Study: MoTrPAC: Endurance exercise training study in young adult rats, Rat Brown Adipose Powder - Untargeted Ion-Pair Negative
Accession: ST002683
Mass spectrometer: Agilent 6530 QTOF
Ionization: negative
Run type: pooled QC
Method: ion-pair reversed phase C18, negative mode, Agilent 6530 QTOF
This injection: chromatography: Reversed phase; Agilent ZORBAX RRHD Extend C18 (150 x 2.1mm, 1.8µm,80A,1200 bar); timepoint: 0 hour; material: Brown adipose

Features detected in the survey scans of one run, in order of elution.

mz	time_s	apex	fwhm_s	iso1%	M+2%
885.061	403	4.3e3	5	-	-
641.001	403	4.0e3	5	-	-
1013.021	403	3.9e3	6	-	-
420.922	403	3.8e3	8	-	-
1079.058	403	3.7e3	5	-	-
592.937	403	3.4e3	8	-	-
437.056	403	3.3e3	6	-	-
1038.950	403	3.3e3	8	-	-
478.946	403	3.0e3	9	-	-
1104.988	403	2.2e3	7	85	97
634.992	404	1.0e4	7	16	12
286.948	404	1.0e4	8	-	-
1179.019	404	8.3e3	5	30	-
574.964	404	7.1e3	7	-	-
250.973	404	7.0e3	5	-	-
828.988	404	6.7e3	8	-	-
1185.034	404	6.4e3	8	25	-
1016.967	404	5.2e3	7	29	-
468.900	404	5.2e3	5	47	-
985.024	404	5.1e3	5	-	-
916.993	404	4.4e3	6	-	-
1083.985	404	3.9e3	5	-	-
458.960	404	3.6e3	9	-	-
467.902	404	3.5e3	6	-	-
1163.051	404	3.4e3	5	-	-
1034.941	404	3.2e3	4	-	-
938.965	404	2.9e3	5	-	-
517.037	404	2.7e3	8	-	-
570.282	404	2.7e3	6	-	-
363.032	404	2.7e3	7	-	-
1002.998	404	2.4e3	5	-	-
742.967	405	1.0e4	5	27	-
914.980	405	8.8e3	5	-	-
746.978	405	8.3e3	8	-	-
1112.988	405	7.7e3	7	36	17
925.007	405	7.1e3	8	-	-
1108.976	405	7.0e3	5	32	66
470.901	405	5.7e3	6	-	-
1194.996	405	4.6e3	6	36	60
1130.960	405	4.3e3	6	-	-
936.963	405	4.2e3	6	-	-
178.885	405	4.1e3	10	-	-
822.972	405	4.1e3	10	-	-
1188.981	405	3.6e3	5	-	-
844.953	405	3.2e3	6	-	-
666.058	405	3.0e3	5	-	-
636.935	405	2.5e3	6	-	-
1134.970	405	2.4e3	7	-	-
840.946	405	2.3e3	5	-	-
838.071	405	2.3e3	4	-	-
380.977	406	5.4e3	7	-	-
341.007	406	5.3e3	4	-	-
288.944	406	4.4e3	7	-	-
764.949	406	3.0e3	6	-	-
272.955	406	2.6e3	6	-	-
502.988	407	7.7e3	7	-	-
752.993	407	4.6e3	8	-	-
1119.001	407	3.3e3	7	-	-
580.982	407	2.9e3	8	-	-
768.962	407	2.8e3	7	-	-
504.983	407	2.5e3	7	-	-
491.032	408	1.1e4	3	17	-
332.970	408	7.3e3	4	-	-
506.998	408	5.3e3	7	-	-
679.008	408	4.0e3	4	-	-
352.955	408	3.7e3	5	-	-
482.103	408	3.4e3	4	-	-
524.970	408	3.3e3	4	-	-
435.020	409	8.8e3	4	-	-
379.038	409	6.9e3	4	-	-
395.004	409	6.1e3	4	-	-
449.000	411	3.9e3	4	-	-
1038.933	411	3.2e3	6	-	-
430.969	411	2.6e3	5	-	-
454.016	412	1.1e4	7	-	-
1152.003	412	8.4e3	5	48	35
254.038	412	6.7e3	5	-	-
1016.955	412	5.1e3	5	-	-
994.980	412	4.6e3	14	-	-
533.925	412	3.9e3	5	-	-
1130.020	412	3.9e3	4	51	-
840.960	412	3.9e3	5	-	-
1159.017	412	3.6e3	5	66	-
942.929	412	3.0e3	8	-	-
115.903	412	2.7e3	5	-	-
862.937	412	2.5e3	8	-	-
568.017	412	2.4e3	5	-	-
976.007	413	1.0e4	5	45	69
997.986	413	9.2e3	5	39	53
288.021	413	9.1e3	5	-	-
143.024	413	8.4e3	5	-	-
942.075	413	6.0e3	5	52	-
690.952	413	5.3e3	5	-	-
128.015	413	5.3e3	5	-	-
409.920	413	4.6e3	4	-	-
363.935	413	4.5e3	5	-	-
383.918	413	4.5e3	5	-	-
1040.037	413	4.5e3	5	-	-
665.967	413	3.9e3	5	-	-
1169.973	413	3.8e3	5	80	78
895.028	413	3.8e3	5	-	-
159.982	413	3.7e3	5	-	-
738.925	413	3.6e3	5	42	88
1114.060	413	3.6e3	4	70	-
1191.953	413	3.1e3	5	-	-
178.816	413	2.9e3	5	-	-
197.025	413	2.8e3	4	-	-
177.006	413	2.8e3	5	-	-
475.999	414	1.1e4	5	-	-
986.031	414	9.0e3	6	35	26
1062.014	414	9.0e3	5	44	25
1059.009	414	8.4e3	5	48	28
338.013	414	8.0e3	5	-	-
748.965	414	7.2e3	5	28	-
498.024	414	7.1e3	4	-	-
936.049	414	5.5e3	5	32	-
59.005	414	4.5e3	5	-	-
228.063	414	3.7e3	5	-	-
520.014	414	3.2e3	4	-	-
734.941	414	3.0e3	5	-	-
1095.947	414	2.8e3	5	-	-
433.888	414	2.8e3	5	-	-
1008.009	414	2.5e3	6	-	-
346.241	414	2.4e3	5	-	-
431.892	414	2.2e3	5	-	-
304.013	414	2.2e3	4	-	-
361.939	415	1.2e4	5	-	-
485.970	415	1.1e4	6	-	-
754.980	415	9.4e3	5	-	-
678.997	415	7.1e3	5	-	-
190.990	415	6.9e3	4	-	-
330.005	415	6.0e3	5	-	-
427.915	415	5.7e3	8	-	-
343.975	415	5.5e3	5	-	-
1077.980	415	5.5e3	5	46	-
1083.992	415	4.2e3	5	-	-
587.994	415	3.9e3	5	-	-
508.019	415	3.2e3	6	-	-
692.948	415	3.1e3	5	-	-
770.942	415	3.1e3	5	-	-
1195.960	415	2.9e3	5	-	-
496.008	415	2.8e3	4	-	-
1080.988	415	2.7e3	4	-	-
1003.993	415	2.6e3	5	-	-
611.047	415	2.5e3	5	-	-
1193.950	415	2.4e3	5	-	-
852.944	415	2.4e3	4	-	-
350.989	415	2.3e3	4	-	-
286.901	415	2.2e3	5	-	-
388.005	417	3.9e3	6	-	-
423.027	418	9.3e3	12	-	-
310.102	418	4.3e3	4	-	-
456.017	418	3.8e3	3	-	-
110.986	419	3.9e3	8	-	-
346.297	419	3.6e3	52	-	-
328.997	419	2.7e3	4	-	-
296.974	420	3.8e3	8	-	-
259.023	420	3.7e3	13	-	-
304.982	420	3.0e3	7	-	-
446.097	420	3.0e3	6	-	-
350.978	421	6.7e3	12	-	-
290.960	421	5.2e3	7	-	-
372.961	421	4.7e3	8	-	-
368.154	421	3.6e3	11	-	-
390.933	421	3.0e3	9	-	-
268.976	421	2.7e3	14	-	-
350.108	421	2.5e3	5	-	-
61.989	422	1.2e4	13	-	-
96.970	422	7.4e3	15	-	-
432.981	422	4.1e3	10	-	-
253.010	422	3.3e3	12	-	-
335.012	422	3.3e3	11	-	-
276.942	423	5.6e3	13	-	-
520.988	423	2.3e3	7	-	-
378.979	423	2.2e3	10	-	-
340.996	424	8.6e3	12	13	-
229.012	424	6.4e3	12	-	-
514.983	424	3.6e3	9	-	-
401.021	424	2.4e3	8	-	-
134.895	424	2.2e3	11	-	-
316.980	425	5.5e3	14	-	-
282.959	425	4.3e3	10	-	-
219.978	425	3.4e3	10	-	-
556.973	425	2.9e3	9	-	-
318.968	425	2.3e3	7	-	-
132.924	426	7.6e3	12	-	-
505.002	426	7.5e3	8	-	-
305.024	426	7.0e3	10	-	-
463.012	426	6.7e3	10	-	-
398.982	426	6.5e3	10	-	-
387.026	426	6.0e3	9	-	-
498.984	426	5.4e3	11	-	-
480.986	426	5.2e3	11	-	-
440.962	426	4.6e3	9	36	-
143.992	426	4.1e3	8	-	-
347.012	426	3.8e3	7	-	-
356.995	426	3.7e3	12	-	-
474.967	426	3.7e3	13	-	-
274.992	426	3.7e3	11	-	-
100.934	426	3.6e3	12	-	-
243.028	426	3.5e3	7	-	-
456.996	426	3.4e3	10	-	-
587.003	426	3.4e3	8	-	-
580.987	426	3.3e3	9	-	-
482.979	426	3.3e3	8	-	-
99.927	426	3.2e3	11	-	-
434.951	426	3.0e3	13	45	-
176.988	426	2.8e3	11	-	-
469.029	426	2.5e3	9	-	-
311.015	426	2.5e3	9	-	-
604.975	426	2.4e3	9	-	-
408.986	426	2.4e3	12	-	-
234.976	427	1.2e4	13	11	47
358.948	427	5.5e3	11	-	-
516.956	427	4.2e3	11	-	-
119.948	427	4.0e3	12	-	-
392.966	427	3.4e3	14	-	-
400.977	427	3.4e3	12	-	-
438.993	427	3.2e3	9	-	-
115.921	427	3.1e3	13	-	-
714.166	427	3.0e3	6	-	-
236.948	427	2.8e3	15	-	-
334.978	427	2.7e3	11	-	-
598.956	427	2.6e3	19	-	-
429.013	427	2.2e3	9	-	-
258.992	427	2.2e3	12	-	-
117.929	427	2.2e3	12	-	-
401.043	428	2.6e3	6	-	-
782.060	429	1.1e4	4	31	-
319.044	429	9.6e3	12	-	-
774.097	429	8.4e3	8	22	-
922.130	429	5.0e3	11	-	-
1065.124	429	4.0e3	9	-	-
856.098	429	3.9e3	4	-	-
1086.138	429	3.7e3	12	-	-
748.081	429	3.6e3	3	-	-
726.041	429	3.4e3	4	-	-
906.137	429	3.3e3	4	-	-
969.185	429	3.1e3	9	-	-
328.937	429	2.4e3	11	-	-
576.031	430	8.2e3	9	-	-
892.120	430	7.5e3	7	36	-
764.036	430	3.5e3	9	-	-
578.025	430	3.5e3	10	-	-
699.081	430	3.1e3	9	-	-
673.594	430	3.1e3	8	-	-
951.605	430	3.0e3	7	36	-
962.595	430	2.7e3	9	66	-
613.071	430	2.5e3	10	-	-
356.059	432	4.5e3	8	-	-
99.117	432	3.5e3	4	-	-
408.013	432	3.1e3	8	-	-
982.152	433	9.2e3	9	41	14
551.043	433	2.7e3	9	39	-
1012.630	434	9.4e3	9	76	-
698.078	434	8.9e3	9	-	-
655.994	434	2.8e3	10	-	-
793.171	434	2.7e3	10	-	-
961.093	434	2.3e3	7	57	-
954.615	435	8.9e3	4	30	-
1015.637	435	8.1e3	9	77	-
638.024	435	7.0e3	11	23	-
673.093	435	4.4e3	9	-	-
1064.627	435	4.0e3	5	-	-
820.090	435	3.9e3	9	-	-
559.027	435	3.9e3	10	-	-
1023.621	435	3.8e3	5	-	-
955.115	435	3.7e3	5	73	-
700.075	435	3.7e3	11	-	-
804.044	435	3.0e3	5	-	-
620.050	435	2.9e3	8	-	-
730.088	435	2.7e3	10	-	-
766.086	435	2.6e3	6	-	-
826.107	435	2.6e3	5	-	-
681.075	435	2.6e3	9	56	-
952.108	435	2.6e3	7	-	-
944.117	435	2.4e3	13	-	-
800.022	435	2.2e3	10	-	-
1026.624	435	2.2e3	4	-	-
720.053	436	1.1e4	6	28	-
603.049	436	4.7e3	11	-	-
722.060	436	4.5e3	6	-	-
726.041	436	4.0e3	5	42	-
119.947	436	3.3e3	5	-	-
802.026	436	3.1e3	7	47	-
842.070	436	2.5e3	10	-	-
319.954	438	2.3e3	11	-	-
1007.137	439	1.2e4	6	39	14
219.979	439	6.6e3	14	-	-
421.971	439	3.5e3	7	-	-
343.969	439	3.0e3	13	-	-
383.984	439	2.9e3	12	-	-
376.209	439	2.1e3	7	-	-
407.023	440	8.9e3	6	-	-
645.097	440	6.7e3	6	-	-
143.992	440	5.7e3	13	-	-
385.041	440	3.4e3	5	-	-
667.079	440	2.4e3	6	-	-
404.047	441	6.0e3	10	-	-
344.026	441	3.7e3	8	-	-
420.017	441	3.4e3	7	-	-
222.953	441	2.5e3	11	-	-
511.012	441	2.4e3	10	-	-
443.940	441	2.2e3	6	-	-
426.029	442	4.6e3	11	-	-
425.973	442	4.2e3	12	-	-
502.016	442	3.8e3	8	-	-
429.010	442	2.9e3	12	-	-
507.974	442	2.6e3	8	-	-
508.031	442	2.2e3	10	-	-
236.972	443	5.5e3	34	-	-
301.981	443	3.8e3	13	-	-
176.989	443	3.5e3	14	-	-
343.998	443	2.5e3	9	-	-
398.982	444	8.4e3	14	-	-
340.996	444	8.1e3	15	14	-
505.001	444	7.9e3	11	24	-
358.948	444	3.9e3	15	-	-
469.030	444	3.4e3	7	-	-
131.945	444	3.3e3	11	-	-
540.970	444	2.6e3	11	-	-
237.949	444	2.2e3	9	-	-
498.984	445	7.0e3	10	-	-
480.986	445	6.1e3	9	27	-
316.980	445	5.5e3	34	-	-
416.982	445	4.5e3	11	-	-
440.965	445	4.3e3	14	-	-
282.959	445	3.8e3	9	-	-
173.014	445	3.2e3	13	-	-
237.952	445	2.7e3	13	-	-
394.964	445	2.2e3	10	-	-
59.015	446	1.1e4	35	-	-
580.986	446	4.9e3	9	-	-
276.942	446	4.5e3	16	-	-
587.003	446	4.2e3	10	22	-
516.956	446	4.0e3	10	42	-
400.980	446	3.3e3	22	-	-
258.991	446	2.9e3	10	-	-
539.000	446	2.6e3	7	-	-
532.988	446	2.5e3	9	-	-
300.010	446	2.5e3	9	-	-
117.929	446	2.4e3	11	-	-
465.991	446	2.4e3	5	-	-
215.922	446	2.3e3	11	-	-
171.987	447	5.4e3	12	-	-
409.002	447	4.1e3	6	-	-
244.999	447	3.7e3	13	-	-
450.992	447	3.4e3	11	-	-
474.968	447	3.4e3	15	-	-
99.926	447	2.8e3	13	-	-
507.980	447	2.6e3	4	-	-
169.012	448	4.1e3	13	-	-
558.960	448	2.2e3	11	-	-
189.009	449	6.0e3	7	-	-
115.997	449	4.1e3	7	-	-
442.977	449	2.9e3	26	-	-
524.976	449	2.8e3	23	-	-
548.992	449	2.3e3	11	-	-
113.022	450	6.8e3	6	-	-
187.981	450	6.3e3	8	-	-
425.000	450	5.2e3	9	-	-
342.996	450	4.8e3	7	-	-
271.012	450	2.8e3	6	-	-
370.992	450	2.6e3	5	-	-
360.972	450	2.6e3	8	-	-
185.006	450	2.6e3	7	-	-
206.980	450	2.4e3	5	-	-
384.986	450	2.3e3	13	-	-
377.000	450	2.3e3	7	-	-
103.004	451	1.1e4	6	-	-
480.999	451	7.4e3	5	-	-
459.030	451	5.4e3	6	-	-
458.988	451	3.8e3	7	-	-
213.002	451	3.8e3	6	-	-
437.001	451	3.6e3	10	-	-
496.987	451	3.3e3	4	-	-
85.028	451	3.3e3	5	-	-
75.009	451	3.1e3	4	-	-
600.971	451	3.1e3	5	-	-
452.990	451	3.0e3	5	-	-
606.991	451	3.0e3	5	-	-
590.988	451	2.8e3	5	-	-
157.012	451	2.8e3	6	-	-
348.970	451	2.6e3	9	-	-
160.962	451	2.2e3	5	-	-
87.009	452	7.6e3	12	-	-
339.009	452	5.3e3	8	-	-
393.015	452	4.2e3	14	-	-
432.113	452	3.1e3	8	-	-
413.083	452	2.8e3	6	-	-
439.983	452	2.8e3	6	-	-
476.104	452	2.6e3	5	-	-
466.992	452	2.5e3	11	-	-
580.128	452	2.4e3	4	-	-
313.990	453	6.6e3	8	-	-
320.093	453	4.9e3	6	-	-
326.999	453	3.6e3	10	-	-
435.084	453	2.7e3	7	-	-
540.986	453	2.6e3	5	-	-
526.975	453	2.3e3	7	-	-
